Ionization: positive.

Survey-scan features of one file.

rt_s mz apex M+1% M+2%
1049 722.627 4.3e1 - -
1049 616.486 1.2e2 - -
1049 660.641 9.5e1 - -
1049 676.669 8.5e1 - -
1049 749.538 7.5e1 - -
1049 581.485 7.2e1 - -
1049 763.530 6.9e1 - -
1049 689.201 5.8e1 - -
1049 610.515 5.7e1 - -
1049 457.362 4.9e1 - -
1049 663.667 4.7e1 - -
1049 611.647 4.2e1 - -
1049 426.390 3.9e1 - -
1049 794.578 3.8e1 - -
1050 503.428 1.3e2 - -
1050 544.477 9.4e1 - -
1050 521.482 9.3e1 - -
1050 395.343 7.6e1 - -
1050 792.581 6.9e1 - -
1050 653.538 6.4e1 - -
1050 682.596 6.0e1 - -
1050 786.637 5.4e1 - -
1050 511.388 5.1e1 - -
1050 718.729 4.6e1 - -
1050 686.602 1.3e2 - -
1050 520.479 1.2e2 - -
1050 582.595 1.2e2 - -
1050 733.554 1.1e2 51 -
1050 612.530 9.5e1 - -
1050 567.566 8.2e1 - -
1050 688.673 7.8e1 - -
1050 644.512 7.6e1 - -
1050 630.503 7.0e1 - -
1050 702.221 5.3e1 - -
1050 251.186 4.2e1 - -
1050 369.313 3.7e1 - -
1051 545.474 1.1e2 - -
1051 480.444 8.8e1 - -
1051 616.578 8.7e1 - -
1051 466.428 8.7e1 - -
1051 581.578 7.5e1 - -
1051 678.687 6.6e1 - -
1051 647.636 5.2e1 - -
1051 597.629 5.0e1 - -
1051 434.371 5.0e1 - -
1051 505.443 1.3e2 - -
1051 698.599 1.2e2 - -
1051 546.490 1.1e2 - -
1051 459.355 1.1e2 - -
1051 513.419 1.1e2 - -
1051 479.428 1.1e2 - -
1051 645.517 9.5e1 - -
1051 533.480 9.4e1 - -
1051 541.452 8.9e1 - -
1051 599.497 8.9e1 - -
1051 712.616 8.0e1 - -
1051 502.420 7.7e1 - -
1051 591.565 7.3e1 - -
1051 511.504 6.1e1 - -
1051 690.537 5.7e1 - -
1051 751.531 5.6e1 - -
1051 102.093 5.6e1 - -
1051 651.663 5.0e1 - -
1051 352.308 4.3e1 - -
1052 654.572 1.2e2 - -
1052 518.458 1.0e2 - -
1052 515.425 1.0e2 - -
1052 629.530 8.5e1 - -
1052 660.649 7.8e1 - -
1052 674.668 7.0e1 - -
1052 609.512 6.9e1 - -
1052 697.603 6.5e1 - -
1052 462.403 6.4e1 - -
1052 710.639 5.9e1 - -
1052 367.322 5.2e1 - -
1052 536.177 4.3e1 - -
1052 406.333 3.9e1 - -
1052 523.500 9.5e1 - -
1052 439.389 8.9e1 - -
1052 638.653 8.1e1 - -
1052 704.701 5.8e1 - -
1052 444.355 5.6e1 - -
1052 349.296 4.8e1 - -
1052 430.334 3.9e1 - -
1053 517.438 1.2e2 - -
1053 630.594 1.2e2 - -
1053 532.481 1.1e2 - -
1053 610.534 1.0e2 - -
1053 621.618 7.6e1 - -
1053 680.698 6.2e1 - -
1053 660.513 5.5e1 - -
1053 706.552 5.1e1 - -
1053 381.330 4.5e1 - -
1053 716.709 4.4e1 - -
1053 438.392 1.0e2 - -
1053 439.396 9.6e1 - -
1053 493.451 9.1e1 - -
1053 380.332 9.1e1 - -
1053 568.470 6.8e1 - -
1053 635.642 6.8e1 - -
1053 623.523 6.6e1 - -
1054 618.592 1.3e2 - -
1054 505.438 1.1e2 - -
1054 558.480 1.1e2 - -
1054 584.497 1.0e2 - -
1054 489.418 9.6e1 - -
1054 683.593 6.4e1 - -
1054 666.574 4.8e1 - -
1054 618.467 4.6e1 - -
1054 359.239 4.1e1 - -
1054 802.630 4.1e1 - -
1054 616.488 1.2e2 - -
1054 503.426 1.1e2 - -
1054 584.511 1.1e2 - -
1054 395.340 6.3e1 - -
1054 672.650 5.9e1 - -
1054 434.376 4.9e1 - -
1054 732.563 4.7e1 - -
1055 588.537 1.2e2 - -
1055 478.439 1.1e2 - -
1055 624.637 1.0e2 - -
1055 451.401 8.9e1 - -
1055 1012.317 8.6e1 96 81
1055 788.611 4.9e1 - -
1055 658.525 1.3e2 - -
1055 699.608 7.8e1 - -
1055 514.418 7.5e1 - -
1055 688.540 6.8e1 - -
1055 638.661 6.8e1 - -
1055 394.346 6.0e1 - -
1055 457.344 5.6e1 - -
1055 690.701 5.6e1 - -
1055 523.863 4.9e1 - -
1055 182.193 4.7e1 - -
1056 510.487 1.3e2 - -
1056 551.530 8.3e1 - -
1056 544.466 7.6e1 - -
1056 591.445 7.5e1 - -
1056 423.363 7.3e1 - -
1056 714.586 6.9e1 - -
1056 1003.281 6.6e1 - -
1056 692.713 5.3e1 - -
1056 403.302 4.9e1 - -
1056 985.624 4.1e1 - -
1056 217.107 1.2e2 - -
1056 659.563 1.0e2 - -
1056 464.418 1.0e2 - -
1056 421.352 8.1e1 - -
1056 232.016 7.1e1 - -
1056 688.679 6.5e1 - -
1056 638.550 5.9e1 - -
1056 666.695 5.6e1 - -
1056 190.989 5.0e1 - -
1056 677.685 4.9e1 - -
1056 749.538 4.2e1 - -
1056 234.015 3.8e1 - -
1057 662.655 1.1e2 - -
1057 574.532 1.1e2 - -
1057 751.543 7.5e1 - -
1057 644.501 6.9e1 - -
1057 707.511 6.5e1 - -
1057 581.467 5.8e1 - -
1057 704.717 4.5e1 - -
1057 793.578 3.9e1 - -
1057 459.351 1.2e2 - -
1057 533.370 1.0e2 - -
1057 313.235 1.0e2 - -
1057 415.308 9.9e1 - -
1057 425.370 9.9e1 - -
1057 663.488 9.7e1 - -
1057 446.334 7.2e1 - -
1057 426.383 5.9e1 - -
1057 609.624 5.8e1 - -
1057 229.143 5.4e1 - -
1057 413.275 5.2e1 - -
1057 331.206 4.0e1 - -
1058 313.240 9.2e1 - -
1058 689.546 8.9e1 - -
1058 670.605 8.3e1 - -
1058 471.368 7.8e1 - -
1058 567.558 7.6e1 - -
1058 215.128 6.6e1 - -
1058 1004.269 5.8e1 - -
1058 702.697 4.7e1 - -
1058 586.501 1.3e2 - -
1058 636.638 1.3e2 - -
1058 495.448 1.1e2 - -
1058 540.444 7.4e1 - -
1058 413.283 5.6e1 - -
1058 582.483 5.5e1 - -
1058 597.620 4.9e1 - -
1058 490.353 4.8e1 - -
1058 584.619 4.5e1 - -
1058 692.524 3.9e1 - -
1059 656.575 1.1e2 - -
1059 394.345 6.6e1 - -
1059 749.553 4.8e1 - -
1059 456.445 4.3e1 - -
1059 675.671 4.3e1 - -
1059 430.329 4.2e1 - -
